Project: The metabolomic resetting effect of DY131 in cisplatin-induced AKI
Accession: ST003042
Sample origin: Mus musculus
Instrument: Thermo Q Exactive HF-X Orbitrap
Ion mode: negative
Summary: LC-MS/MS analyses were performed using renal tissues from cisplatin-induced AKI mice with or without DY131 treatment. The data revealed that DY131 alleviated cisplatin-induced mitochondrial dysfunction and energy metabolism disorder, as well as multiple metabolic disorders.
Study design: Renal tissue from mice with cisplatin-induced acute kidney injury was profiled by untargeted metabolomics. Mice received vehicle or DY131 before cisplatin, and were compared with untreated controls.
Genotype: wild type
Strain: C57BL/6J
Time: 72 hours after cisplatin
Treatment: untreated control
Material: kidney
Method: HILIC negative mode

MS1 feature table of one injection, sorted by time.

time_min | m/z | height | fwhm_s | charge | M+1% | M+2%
2.10 | 760.490 | 6.5e4 | 7 | - | - | -
2.10 | 160.024 | 4.6e4 | 9 | - | - | -
2.10 | 233.154 | 3.1e4 | 7 | - | - | -
2.12 | 204.069 | 1.6e5 | 21 | - | - | -
2.12 | 230.121 | 7.8e4 | 15 | - | - | -
2.13 | 222.061 | 1.8e4 | 11 | - | - | -
2.15 | 124.006 | 1.2e5 | 12 | - | - | -
2.16 | 235.973 | 2.9e4 | 7 | - | - | -
2.18 | 183.015 | 2.6e5 | 12 | - | - | -
2.18 | 172.035 | 1.6e5 | 11 | - | - | -
2.18 | 294.207 | 1.2e5 | 13 | - | - | -
2.18 | 215.041 | 1.1e5 | 10 | - | - | -
2.19 | 112.014 | 2.6e5 | 11 | - | - | -
2.19 | 185.081 | 4.4e4 | 17 | - | - | -
2.19 | 192.052 | 4.1e4 | 7 | - | - | -
2.19 | 300.998 | 3.3e4 | 9 | - | - | -
2.19 | 299.070 | 3.3e4 | 7 | - | - | -
2.21 | 93.972 | 1.7e5 | 16 | - | - | -
2.21 | 178.123 | 7.0e4 | 12 | - | - | -
2.21 | 109.941 | 4.8e4 | 7 | - | - | -
2.21 | 306.065 | 3.3e4 | 11 | - | - | -
2.21 | 227.201 | 3.2e4 | 30 | - | - | -
2.22 | 80.964 | 1.3e5 | 22 | - | - | -
2.22 | 249.062 | 8.6e4 | 10 | - | - | -
2.22 | 103.039 | 5.5e4 | 6 | - | - | -
2.22 | 199.169 | 3.8e4 | 38 | - | - | -
2.24 | 845.610 | 1.2e5 | 45 | - | - | -
2.24 | 700.527 | 2.9e4 | 11 | - | - | -
2.25 | 157.959 | 5.9e4 | 10 | - | - | -
2.25 | 279.035 | 3.7e4 | 13 | - | - | -
2.28 | 844.608 | 2.4e5 | 45 | - | - | -
2.28 | 742.538 | 1.6e5 | 36 | 1 | 45 | -
2.28 | 130.013 | 9.2e4 | 39 | - | - | -
2.28 | 814.558 | 8.9e4 | 6 | - | - | -
2.28 | 278.051 | 8.9e4 | 12 | - | - | -
2.28 | 191.978 | 7.1e4 | 13 | - | - | -
2.28 | 265.056 | 7.1e4 | 17 | - | - | -
2.28 | 251.115 | 4.8e4 | 18 | - | - | -
2.28 | 326.187 | 3.9e4 | 19 | - | - | -
2.28 | 210.149 | 3.6e4 | 5 | - | - | -
